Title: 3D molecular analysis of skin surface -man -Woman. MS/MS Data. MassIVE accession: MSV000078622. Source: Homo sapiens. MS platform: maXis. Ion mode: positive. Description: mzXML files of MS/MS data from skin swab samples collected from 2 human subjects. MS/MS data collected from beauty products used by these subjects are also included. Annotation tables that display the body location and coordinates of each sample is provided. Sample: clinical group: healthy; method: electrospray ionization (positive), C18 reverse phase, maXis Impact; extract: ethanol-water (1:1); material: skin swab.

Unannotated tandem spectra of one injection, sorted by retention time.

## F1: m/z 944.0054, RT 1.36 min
very strong	172.0369	384.9568	396.9771	441.9185	502.9516	597.0287	658.4355	670.0726	674.4428	693.4536

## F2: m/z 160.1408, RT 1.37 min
strong	83.9863	106.9933	115.0264	116.1067	131.0155	133.0689	141.0912	158.1534	160.1372
very strong	112.0293

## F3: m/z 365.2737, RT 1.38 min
strong	102.0902
very strong	140.9836	160.1306	209.0260	253.1349	297.0329	303.1104	317.1268	339.8674	363.3234

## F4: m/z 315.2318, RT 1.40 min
strong	254.0858
very strong	93.0546	149.0054	214.1670	221.0354	223.0926	227.0285	243.0274	289.1194	311.1663

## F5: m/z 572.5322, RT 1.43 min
medium	163.0358
strong	95.0190	297.0263	409.1347	443.1040	485.4130	512.8953	527.0164	527.0665
very strong	526.5167

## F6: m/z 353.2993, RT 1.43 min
strong	146.9744	297.0949
very strong	160.1376	161.1306	185.0726	231.9634	237.0739	260.9708	351.2891	353.2993

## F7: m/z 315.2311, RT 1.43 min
strong	183.1581	217.0657	223.0493	238.1445	239.9813	252.9990	261.0447	261.1412	281.1391
very strong	315.2268

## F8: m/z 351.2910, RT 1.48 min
very strong	97.0843	103.0981	125.1181	142.1225	146.1215	160.1293	183.9345	218.1819	259.0262	292.1624

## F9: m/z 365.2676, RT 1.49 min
medium	112.9974	124.1185	223.1057	233.1621	285.9542	306.9961	346.3625	348.1053
strong	160.1362
very strong	365.2655

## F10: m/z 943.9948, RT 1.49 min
medium	166.0940	266.8673	454.7406	712.8040	727.4411	739.7785	747.7672	803.9354	815.9587
very strong	943.9830

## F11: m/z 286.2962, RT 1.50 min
very strong	150.9917	164.9828	199.8027	223.9506	225.0927	225.1135	229.1111	237.2209	240.1601	250.0166

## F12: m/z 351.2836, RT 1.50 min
strong	110.0741	113.0333	125.1003	145.0794	160.1352	211.0767	259.0134	337.0048	349.1842
very strong	351.2840

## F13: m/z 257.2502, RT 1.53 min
strong	125.0959	136.1722	163.1425	183.1069	212.0637	226.0520	240.1447	241.1541
very strong	239.1499	257.2486

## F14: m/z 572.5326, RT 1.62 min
strong	131.0043	293.0612	383.1908	413.2668	459.1349	482.8033	527.0024	530.6771
very strong	493.9602	526.5093

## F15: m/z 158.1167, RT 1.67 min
medium	76.9775	113.0228	113.9662	114.0342	116.1090	126.9366	140.0096	146.0278
strong	141.9562
very strong	112.0284

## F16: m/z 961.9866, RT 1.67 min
medium	441.1415	592.8603	689.6503	760.8569	872.7225	912.3743
strong	299.1599	395.2312	738.9021
very strong	959.9785

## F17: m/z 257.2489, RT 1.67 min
strong	125.0981	142.9422	149.0103	160.1420	171.1431	197.0697	237.2286	241.1604
very strong	239.1512	257.2508

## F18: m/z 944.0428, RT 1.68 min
very strong	265.0660	386.9824	535.9709	746.1897	753.0546	832.1992	840.1343	852.4070	898.4164	922.0045

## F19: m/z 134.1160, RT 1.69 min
strong	98.0967	103.0220	113.9619	114.0277	114.1021	116.0168	121.0319	132.0974	134.1191
very strong	112.0261

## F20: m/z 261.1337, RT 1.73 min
medium	109.1448	130.0856	134.0648	152.1283	168.9864	199.1421	216.1136	223.1233	246.8860
very strong	261.1323

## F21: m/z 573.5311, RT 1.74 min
strong	132.9978	212.9367	329.1130	344.1215	361.9552	511.4311	527.0064	527.5228	537.9628
very strong	526.5043

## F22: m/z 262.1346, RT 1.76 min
very strong	109.1011	112.9920	167.9480	168.0125	182.9721	189.0733	204.0640	215.1376	235.1014	245.1350

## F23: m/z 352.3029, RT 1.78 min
strong	160.1362	218.1780	275.0230
very strong	142.1200	161.1405	184.1017	184.9965	305.0915	350.1612	350.1857

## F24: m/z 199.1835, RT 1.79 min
very strong	81.8950	81.9400	96.9627	126.9679	154.0611	180.0018	181.0874	182.9829	197.0694	197.0918

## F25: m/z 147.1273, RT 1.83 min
medium	89.0633	111.1051	124.1118
strong	96.0772	120.1087	124.0298	128.9466	138.1235	145.0482
very strong	129.1157

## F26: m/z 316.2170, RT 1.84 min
very strong	110.8626	131.0066	149.0612	196.9970	201.1213	221.0742	225.8845	275.1189	294.1898	314.1501

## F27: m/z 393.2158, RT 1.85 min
very strong	80.8736	127.0756	165.0517	209.0433	215.1115	217.1271	219.9394	255.0477	302.0302	311.1662

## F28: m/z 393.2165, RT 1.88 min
strong	149.0221	186.0836	212.0839	213.1139	303.1111	335.1878	337.3810
very strong	188.0241	315.0712	393.2114

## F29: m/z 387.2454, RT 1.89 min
very strong	94.0400	160.1318	236.0637	294.0225	307.0064	311.3346	327.0802	372.2428	384.7074	387.2458

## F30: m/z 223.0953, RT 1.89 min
strong	170.9842	171.0857	174.9965	177.0082	180.9723	193.0396	200.9718	221.0750	221.1037
very strong	223.0939

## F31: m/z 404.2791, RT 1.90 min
strong	114.0596	223.0609	277.0796	288.1489	343.0518	343.1329	350.9624
very strong	271.1591	303.0824	404.2758

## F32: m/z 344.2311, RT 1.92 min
strong	127.0419	179.0393	213.1168	251.1239	266.9224	283.1712	284.0056	287.0386
very strong	185.0840	327.2047

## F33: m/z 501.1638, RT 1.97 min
strong	412.0818
very strong	165.0797	272.7769	324.1104	330.1787	376.1604	384.1882	428.1762	497.8637	501.1588

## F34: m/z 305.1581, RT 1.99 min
medium	130.9723	169.0847	182.1225	211.0451	263.0126	273.1090	281.3224
strong	137.0583	285.2790
very strong	305.1583

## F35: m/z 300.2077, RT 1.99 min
strong	133.0300	133.0975	153.1264	191.1889	204.0271	221.0386	226.0788	275.2574	284.1867
very strong	283.1728

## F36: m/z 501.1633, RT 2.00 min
strong	145.0122	177.1379	213.1023	377.9729	400.0124	429.9901	432.7179	445.1290	451.6943
very strong	501.1590

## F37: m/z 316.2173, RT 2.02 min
strong	112.0285	149.0612	182.0582	185.0562	223.1323	298.7227	314.1747
very strong	223.0988	229.0154	316.2179

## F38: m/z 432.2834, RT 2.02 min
strong	235.1077	250.0511	320.9977	365.6637	373.1281	416.2726	424.1179	429.2396	430.2131
very strong	432.2859

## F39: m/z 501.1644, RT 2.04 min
very strong	180.8973	271.1033	326.9793	413.1086	476.2707	484.7024	498.1570	498.2661	498.7701	499.1613

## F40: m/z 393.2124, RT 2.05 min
strong	165.0542	167.0312	203.0647	217.1358	220.1105	270.9363	275.0461	281.0821	333.0562
very strong	393.2107

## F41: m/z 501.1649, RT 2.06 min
strong	137.0617	166.9798	179.0925	216.8309	224.0189	301.0763	318.0948	376.7976	423.7735
very strong	501.1624

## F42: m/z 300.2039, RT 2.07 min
medium	109.0970	129.0685	137.0577	265.0626	270.0787	271.1983
strong	258.2507	284.1874	300.2056
very strong	283.1741

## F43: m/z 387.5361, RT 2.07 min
strong	132.1043	208.1063	223.0965	279.0306	295.1111	329.3079	339.0863	373.2676	381.8709
very strong	371.2285

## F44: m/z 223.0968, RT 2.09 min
medium	182.9858	221.0696
strong	108.9494	109.0658	160.0233	169.0484	189.1443	212.1359	221.0874
very strong	223.0943

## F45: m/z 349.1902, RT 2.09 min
strong	99.0746	110.0363	128.0419	218.1926	259.0162	267.0685	269.1180	305.0497	310.0891
very strong	185.0808

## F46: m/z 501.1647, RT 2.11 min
medium	183.0608	187.0619	335.0745	343.1068	388.1768	469.0539	481.2340	499.1252
strong	137.0605
very strong	501.1573

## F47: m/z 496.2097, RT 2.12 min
very strong	124.0451	137.0675	153.0524	161.0899	185.0747	231.0546	384.2270	486.0260	493.7293	493.9991

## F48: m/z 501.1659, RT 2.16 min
very strong	136.9556	137.0581	139.0444	322.0963	341.0235	352.9928	382.1389	401.2905	403.2582	476.5003

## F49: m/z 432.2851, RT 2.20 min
medium	133.0896	224.1796	227.1301	234.8725	351.0851	402.2361	415.1372	416.2520
strong	432.2841
very strong	415.2507

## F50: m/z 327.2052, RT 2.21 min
strong	83.0914	121.0033	133.0850	135.0897	177.0133	268.1004	286.2877	327.2032
very strong	285.2803	325.1661

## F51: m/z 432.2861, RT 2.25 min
medium	133.0873	156.1080	291.0542	395.8994	410.1126	423.8839	430.2704
strong	416.2570	432.2841
very strong	415.2521

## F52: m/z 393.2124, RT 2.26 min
medium	166.0783	167.0748	172.1439	213.1195	262.0800	381.7307
strong	328.1820	338.2328	371.7004
very strong	393.2105

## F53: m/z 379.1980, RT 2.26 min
very strong	130.9973	147.0561	180.0764	227.1540	275.0492	335.1037	335.1547	347.1364	361.1074	361.2057

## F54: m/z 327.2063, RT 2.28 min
strong	91.0592	210.1175	239.1532	265.1725	267.2648	269.9705	286.2820	307.1453
very strong	133.0850	285.2754

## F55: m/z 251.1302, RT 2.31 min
strong	90.9150	95.0285	130.0673	141.0708	177.0053	184.0826	206.0700	230.1057	235.1134
very strong	251.1268

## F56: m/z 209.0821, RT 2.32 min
medium	98.8905	121.0273	151.0379	193.1251	193.9917	194.0610	194.0887	197.1195	207.0997
very strong	209.0796

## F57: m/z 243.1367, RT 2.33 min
medium	129.0662	162.1144	167.0774	206.0443
strong	131.0496	160.1870	182.0337	227.0670
very strong	197.1279	241.1408

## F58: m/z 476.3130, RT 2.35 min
strong	133.0836	177.1142	239.7435	327.1625	379.2696	415.2559	438.4821	460.2843	472.9147
very strong	459.2799

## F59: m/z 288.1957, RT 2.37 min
very strong	82.8956	139.0373	165.9808	183.1173	199.0661	211.1370	231.1423	270.1766	286.2788	288.1935

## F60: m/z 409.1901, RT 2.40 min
very strong	211.1485	212.0401	219.0369	226.8900	287.0854	364.3210	372.1952	379.2036	400.2029	407.4449
